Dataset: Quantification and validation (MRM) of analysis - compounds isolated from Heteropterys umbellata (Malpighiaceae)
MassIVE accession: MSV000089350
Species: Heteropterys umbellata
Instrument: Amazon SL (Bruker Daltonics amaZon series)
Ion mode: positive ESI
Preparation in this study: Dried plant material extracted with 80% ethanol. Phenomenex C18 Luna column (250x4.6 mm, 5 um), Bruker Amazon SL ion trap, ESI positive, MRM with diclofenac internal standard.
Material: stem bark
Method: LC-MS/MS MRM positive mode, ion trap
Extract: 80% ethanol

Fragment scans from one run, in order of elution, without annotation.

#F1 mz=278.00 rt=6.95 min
BEGIN PEAKS
276.00 -> 8
277.94 -> 100
278.08 -> 23
END PEAKS

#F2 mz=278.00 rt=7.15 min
BEGIN PEAKS
276.06 -> 56
277.98 -> 100
END PEAKS

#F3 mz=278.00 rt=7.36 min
BEGIN PEAKS
276.04 -> 9
277.93 -> 100
278.12 -> 41
END PEAKS

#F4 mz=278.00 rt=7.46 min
BEGIN PEAKS
276.04 -> 11
277.93 -> 100
278.13 -> 61
END PEAKS

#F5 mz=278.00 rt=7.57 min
BEGIN PEAKS
276.09 -> 36
278.00 -> 100
278.20 -> 9
END PEAKS

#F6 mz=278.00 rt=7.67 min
BEGIN PEAKS
276.09 -> 28
277.97 -> 100
278.24 -> 3
END PEAKS

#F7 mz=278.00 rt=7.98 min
BEGIN PEAKS
275.99 -> 3
276.27 -> 10
277.95 -> 100
END PEAKS

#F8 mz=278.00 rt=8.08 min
BEGIN PEAKS
275.99 -> 3
276.27 -> 10
277.94 -> 100
278.27 -> 3
END PEAKS

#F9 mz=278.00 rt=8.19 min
BEGIN PEAKS
273.68 -> 3
276.43 -> 9
277.93 -> 100
278.27 -> 3
END PEAKS

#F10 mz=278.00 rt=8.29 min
BEGIN PEAKS
273.68 -> 4
276.43 -> 13
277.96 -> 100
END PEAKS

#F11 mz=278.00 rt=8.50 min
BEGIN PEAKS
275.74 -> 5
276.23 -> 7
277.86 -> 100
278.08 -> 28
END PEAKS

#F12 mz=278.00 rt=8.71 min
BEGIN PEAKS
276.03 -> 8
277.94 -> 100
END PEAKS

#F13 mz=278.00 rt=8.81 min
BEGIN PEAKS
276.03 -> 6
277.96 -> 100
END PEAKS

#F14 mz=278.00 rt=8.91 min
BEGIN PEAKS
277.07 -> 28
277.97 -> 100
END PEAKS

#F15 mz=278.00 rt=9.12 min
BEGIN PEAKS
275.94 -> 15
277.95 -> 100
278.27 -> 1
END PEAKS

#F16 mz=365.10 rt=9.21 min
BEGIN PEAKS
364.27 -> 100
364.92 -> 12
END PEAKS

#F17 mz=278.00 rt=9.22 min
BEGIN PEAKS
275.94 -> 34
277.92 -> 100
278.27 -> 3
END PEAKS

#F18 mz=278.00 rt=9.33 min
BEGIN PEAKS
277.05 -> 8
277.23 -> 3
277.47 -> 5
277.94 -> 100
278.17 -> 16
END PEAKS

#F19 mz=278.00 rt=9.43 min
BEGIN PEAKS
276.03 -> 18
277.95 -> 100
278.18 -> 14
END PEAKS

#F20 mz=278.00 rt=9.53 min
BEGIN PEAKS
276.03 -> 34
277.98 -> 100
END PEAKS

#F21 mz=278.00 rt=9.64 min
BEGIN PEAKS
276.47 -> 8
277.97 -> 100
END PEAKS

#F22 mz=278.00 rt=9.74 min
BEGIN PEAKS
276.47 -> 10
277.96 -> 100
END PEAKS

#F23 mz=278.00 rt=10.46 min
BEGIN PEAKS
275.78 -> 11
277.92 -> 100
278.25 -> 1
END PEAKS

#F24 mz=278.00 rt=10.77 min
BEGIN PEAKS
276.20 -> 11
277.91 -> 100
END PEAKS

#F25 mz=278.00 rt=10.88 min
BEGIN PEAKS
276.20 -> 8
277.92 -> 100
278.14 -> 5
END PEAKS

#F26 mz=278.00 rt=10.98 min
BEGIN PEAKS
274.80 -> 3
276.13 -> 19
277.94 -> 100
278.14 -> 8
278.36 -> 1
END PEAKS

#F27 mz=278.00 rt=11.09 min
BEGIN PEAKS
274.80 -> 9
276.13 -> 58
277.95 -> 100
278.33 -> 6
END PEAKS

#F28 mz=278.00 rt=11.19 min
BEGIN PEAKS
277.09 -> 100
277.41 -> 4
277.93 -> 26
278.12 -> 5
278.35 -> 3
END PEAKS

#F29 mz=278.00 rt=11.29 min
BEGIN PEAKS
277.08 -> 100
277.32 -> 2
277.96 -> 30
278.15 -> 24
END PEAKS

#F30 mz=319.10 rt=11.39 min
BEGIN PEAKS
317.03 -> 3
319.10 -> 100
END PEAKS

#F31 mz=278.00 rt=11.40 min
BEGIN PEAKS
277.07 -> 100
277.30 -> 5
277.94 -> 65
278.17 -> 47
END PEAKS

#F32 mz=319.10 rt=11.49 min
BEGIN PEAKS
317.76 -> 4
318.15 -> 17
319.04 -> 100
319.19 -> 12
END PEAKS

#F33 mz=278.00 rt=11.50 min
BEGIN PEAKS
277.03 -> 91
277.29 -> 5
277.96 -> 100
278.19 -> 41
END PEAKS

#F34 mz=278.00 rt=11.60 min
BEGIN PEAKS
277.11 -> 100
277.37 -> 5
277.86 -> 15
278.07 -> 15
278.28 -> 4
END PEAKS

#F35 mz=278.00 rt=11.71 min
BEGIN PEAKS
277.09 -> 100
277.24 -> 10
277.38 -> 3
278.00 -> 49
278.14 -> 12
278.30 -> 2
END PEAKS

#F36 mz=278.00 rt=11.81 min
BEGIN PEAKS
276.04 -> 10
278.00 -> 100
278.14 -> 36
END PEAKS

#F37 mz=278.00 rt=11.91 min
BEGIN PEAKS
276.04 -> 39
276.27 -> 28
277.93 -> 100
278.15 -> 99
END PEAKS

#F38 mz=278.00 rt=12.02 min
BEGIN PEAKS
276.26 -> 65
277.84 -> 95
278.08 -> 100
END PEAKS

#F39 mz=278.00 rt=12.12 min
BEGIN PEAKS
275.77 -> 10
276.11 -> 5
277.96 -> 100
278.21 -> 52
END PEAKS

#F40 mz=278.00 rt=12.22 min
BEGIN PEAKS
275.77 -> 9
276.11 -> 5
277.96 -> 100
278.22 -> 41
END PEAKS

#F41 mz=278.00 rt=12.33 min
BEGIN PEAKS
277.09 -> 100
277.95 -> 100
END PEAKS

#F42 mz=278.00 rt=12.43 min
BEGIN PEAKS
276.09 -> 4
277.95 -> 100
278.16 -> 12
END PEAKS

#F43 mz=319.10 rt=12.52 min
BEGIN PEAKS
316.96 -> 4
319.07 -> 100
319.29 -> 15
END PEAKS

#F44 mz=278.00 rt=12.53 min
BEGIN PEAKS
276.09 -> 3
277.99 -> 100
278.19 -> 1
END PEAKS

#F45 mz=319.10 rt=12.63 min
BEGIN PEAKS
316.96 -> 4
319.07 -> 100
END PEAKS

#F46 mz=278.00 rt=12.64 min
BEGIN PEAKS
276.01 -> 13
278.00 -> 100
278.31 -> 9
END PEAKS

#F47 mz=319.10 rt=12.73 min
BEGIN PEAKS
317.08 -> 7
319.08 -> 100
END PEAKS

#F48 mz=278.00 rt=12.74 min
BEGIN PEAKS
276.15 -> 48
277.77 -> 19
278.04 -> 100
278.32 -> 7
END PEAKS

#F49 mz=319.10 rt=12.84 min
BEGIN PEAKS
317.08 -> 6
319.07 -> 100
END PEAKS

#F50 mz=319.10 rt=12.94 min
BEGIN PEAKS
318.10 -> 13
319.05 -> 100
END PEAKS

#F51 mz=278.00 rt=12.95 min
BEGIN PEAKS
276.12 -> 34
277.97 -> 100
END PEAKS

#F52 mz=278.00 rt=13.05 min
BEGIN PEAKS
277.06 -> 100
277.59 -> 12
277.94 -> 54
END PEAKS

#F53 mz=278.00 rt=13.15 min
BEGIN PEAKS
276.05 -> 11
277.94 -> 100
END PEAKS

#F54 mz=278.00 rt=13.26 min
BEGIN PEAKS
276.05 -> 14
277.93 -> 92
278.20 -> 100
END PEAKS

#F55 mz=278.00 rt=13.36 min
BEGIN PEAKS
277.10 -> 100
277.32 -> 7
277.97 -> 73
278.21 -> 50
END PEAKS

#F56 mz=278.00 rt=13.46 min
BEGIN PEAKS
275.98 -> 62
276.43 -> 30
277.98 -> 100
278.34 -> 12
END PEAKS

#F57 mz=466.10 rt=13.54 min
BEGIN PEAKS
464.17 -> 73
466.05 -> 100
END PEAKS

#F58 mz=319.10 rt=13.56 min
BEGIN PEAKS
319.05 -> 100
END PEAKS

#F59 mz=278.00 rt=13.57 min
BEGIN PEAKS
275.98 -> 92
276.43 -> 44
278.11 -> 100
END PEAKS

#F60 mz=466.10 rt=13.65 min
BEGIN PEAKS
464.17 -> 42
466.05 -> 100
466.28 -> 4
END PEAKS

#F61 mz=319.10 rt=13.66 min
BEGIN PEAKS
319.08 -> 100
END PEAKS

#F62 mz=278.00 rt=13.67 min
BEGIN PEAKS
276.15 -> 57
278.08 -> 100
END PEAKS

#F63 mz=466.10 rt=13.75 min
BEGIN PEAKS
463.97 -> 45
464.22 -> 3
466.08 -> 100
END PEAKS

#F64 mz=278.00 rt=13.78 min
BEGIN PEAKS
276.12 -> 100
278.09 -> 62
278.18 -> 9
END PEAKS

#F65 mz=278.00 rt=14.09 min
BEGIN PEAKS
276.02 -> 25
276.49 -> 5
277.95 -> 100
278.19 -> 10
END PEAKS

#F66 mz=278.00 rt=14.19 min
BEGIN PEAKS
276.01 -> 50
277.97 -> 100
278.20 -> 7
END PEAKS

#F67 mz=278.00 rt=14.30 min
BEGIN PEAKS
276.00 -> 23
278.14 -> 100
END PEAKS

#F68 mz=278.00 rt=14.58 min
BEGIN PEAKS
275.80 -> 19
276.12 -> 75
277.99 -> 100
278.16 -> 11
END PEAKS

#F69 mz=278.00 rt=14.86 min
BEGIN PEAKS
277.11 -> 100
277.88 -> 78
278.18 -> 48
278.44 -> 2
END PEAKS

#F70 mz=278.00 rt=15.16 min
BEGIN PEAKS
276.24 -> 7
278.06 -> 100
END PEAKS

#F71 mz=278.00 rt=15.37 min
BEGIN PEAKS
276.80 -> 4
277.18 -> 79
277.38 -> 3
277.95 -> 100
278.16 -> 19
END PEAKS

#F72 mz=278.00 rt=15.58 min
BEGIN PEAKS
274.93 -> 31
276.09 -> 44
276.46 -> 23
277.97 -> 100
278.21 -> 4
END PEAKS

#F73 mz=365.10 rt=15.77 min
BEGIN PEAKS
363.05 -> 100
365.14 -> 3
END PEAKS

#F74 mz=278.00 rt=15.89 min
BEGIN PEAKS
277.11 -> 100
277.91 -> 38
278.13 -> 3
END PEAKS

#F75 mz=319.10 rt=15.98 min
BEGIN PEAKS
317.12 -> 3
319.05 -> 100
319.21 -> 11
319.48 -> 2
END PEAKS

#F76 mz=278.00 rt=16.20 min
BEGIN PEAKS
276.15 -> 63
277.93 -> 100
278.20 -> 2
END PEAKS

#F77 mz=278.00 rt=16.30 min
BEGIN PEAKS
275.92 -> 3
276.17 -> 54
277.95 -> 100
278.30 -> 26
END PEAKS

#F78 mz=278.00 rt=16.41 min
BEGIN PEAKS
276.05 -> 24
278.02 -> 100
278.32 -> 19
END PEAKS

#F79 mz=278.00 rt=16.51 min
BEGIN PEAKS
276.11 -> 34
276.46 -> 37
277.99 -> 100
END PEAKS

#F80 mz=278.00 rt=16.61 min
BEGIN PEAKS
273.75 -> 15
275.46 -> 12
276.08 -> 18
276.46 -> 18
278.07 -> 100
END PEAKS

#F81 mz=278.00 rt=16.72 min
BEGIN PEAKS
273.75 -> 12
275.46 -> 10
276.03 -> 10
278.07 -> 100
END PEAKS

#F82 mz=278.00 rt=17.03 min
BEGIN PEAKS
276.55 -> 1
277.07 -> 100
277.99 -> 45
278.27 -> 20
END PEAKS

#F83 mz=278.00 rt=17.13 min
BEGIN PEAKS
276.14 -> 17
277.99 -> 100
278.29 -> 66
END PEAKS

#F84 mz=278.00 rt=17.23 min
BEGIN PEAKS
276.12 -> 100
278.36 -> 26
END PEAKS

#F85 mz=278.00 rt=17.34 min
BEGIN PEAKS
276.10 -> 100
277.65 -> 35
278.01 -> 70
278.25 -> 8
END PEAKS

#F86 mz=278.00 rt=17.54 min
BEGIN PEAKS
275.99 -> 14
278.04 -> 100
END PEAKS

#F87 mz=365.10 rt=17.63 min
BEGIN PEAKS
346.65 -> 3
363.27 -> 3
365.07 -> 100
END PEAKS

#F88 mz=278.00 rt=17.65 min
BEGIN PEAKS
277.16 -> 86
278.03 -> 100
278.26 -> 10
END PEAKS

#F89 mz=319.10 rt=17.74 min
BEGIN PEAKS
317.24 -> 4
319.07 -> 100
END PEAKS

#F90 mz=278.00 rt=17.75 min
BEGIN PEAKS
276.65 -> 4
277.14 -> 100
278.02 -> 38
278.26 -> 4
END PEAKS

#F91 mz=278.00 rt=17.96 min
BEGIN PEAKS
275.95 -> 33
276.21 -> 19
278.04 -> 100
278.18 -> 38
END PEAKS

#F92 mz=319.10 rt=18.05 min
BEGIN PEAKS
318.28 -> 5
318.59 -> 20
319.03 -> 100
END PEAKS

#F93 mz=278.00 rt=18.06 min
BEGIN PEAKS
275.94 -> 51
277.96 -> 100
278.18 -> 33
END PEAKS

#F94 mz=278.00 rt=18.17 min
BEGIN PEAKS
275.78 -> 39
278.02 -> 100
END PEAKS

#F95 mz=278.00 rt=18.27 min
BEGIN PEAKS
275.78 -> 45
275.99 -> 16
278.02 -> 100
END PEAKS

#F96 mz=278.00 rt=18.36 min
BEGIN PEAKS
276.01 -> 95
276.25 -> 75
277.95 -> 100
278.20 -> 29
END PEAKS

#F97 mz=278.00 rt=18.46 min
BEGIN PEAKS
275.95 -> 57
276.24 -> 43
277.96 -> 100
278.19 -> 13
278.28 -> 4
END PEAKS

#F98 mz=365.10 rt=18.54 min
BEGIN PEAKS
364.13 -> 13
365.07 -> 100
END PEAKS

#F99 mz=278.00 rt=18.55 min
BEGIN PEAKS
275.95 -> 30
277.91 -> 100
END PEAKS

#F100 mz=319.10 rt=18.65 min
BEGIN PEAKS
316.96 -> 8
319.09 -> 100
END PEAKS

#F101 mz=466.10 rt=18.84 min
BEGIN PEAKS
464.10 -> 50
466.01 -> 3
466.25 -> 100
END PEAKS

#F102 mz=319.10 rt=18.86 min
BEGIN PEAKS
317.12 -> 5
319.08 -> 100
END PEAKS

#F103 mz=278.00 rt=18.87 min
BEGIN PEAKS
276.18 -> 73
278.07 -> 100
END PEAKS

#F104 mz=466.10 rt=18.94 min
BEGIN PEAKS
464.18 -> 100
466.01 -> 10
END PEAKS

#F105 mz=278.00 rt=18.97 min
BEGIN PEAKS
276.16 -> 56
278.03 -> 100
END PEAKS

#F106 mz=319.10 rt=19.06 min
BEGIN PEAKS
317.30 -> 24
319.07 -> 100
END PEAKS

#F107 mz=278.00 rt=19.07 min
BEGIN PEAKS
276.09 -> 22
277.95 -> 100
278.29 -> 2
END PEAKS

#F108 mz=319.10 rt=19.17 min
BEGIN PEAKS
318.55 -> 3
319.04 -> 100
END PEAKS

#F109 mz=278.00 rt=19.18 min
BEGIN PEAKS
276.05 -> 13
277.94 -> 100
278.20 -> 63
END PEAKS

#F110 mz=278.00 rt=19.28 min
BEGIN PEAKS
275.96 -> 4
277.97 -> 89
278.20 -> 100
END PEAKS

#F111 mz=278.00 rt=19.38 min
BEGIN PEAKS
276.59 -> 6
277.04 -> 100
277.20 -> 6
277.57 -> 2
277.98 -> 64
278.17 -> 35
END PEAKS

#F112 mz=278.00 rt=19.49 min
BEGIN PEAKS
277.04 -> 100
278.11 -> 75
END PEAKS

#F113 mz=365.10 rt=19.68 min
BEGIN PEAKS
363.11 -> 4
365.08 -> 100
365.29 -> 38
END PEAKS

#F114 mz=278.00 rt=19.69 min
BEGIN PEAKS
275.91 -> 55
276.17 -> 100
277.95 -> 47
END PEAKS

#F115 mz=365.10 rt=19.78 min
BEGIN PEAKS
363.11 -> 3
365.07 -> 100
365.30 -> 20
END PEAKS

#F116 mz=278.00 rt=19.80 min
BEGIN PEAKS
276.18 -> 66
277.93 -> 100
END PEAKS

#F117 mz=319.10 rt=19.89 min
BEGIN PEAKS
317.22 -> 15
319.13 -> 100
319.39 -> 3
END PEAKS

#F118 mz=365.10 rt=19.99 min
BEGIN PEAKS
364.29 -> 26
365.02 -> 100
365.17 -> 18
END PEAKS
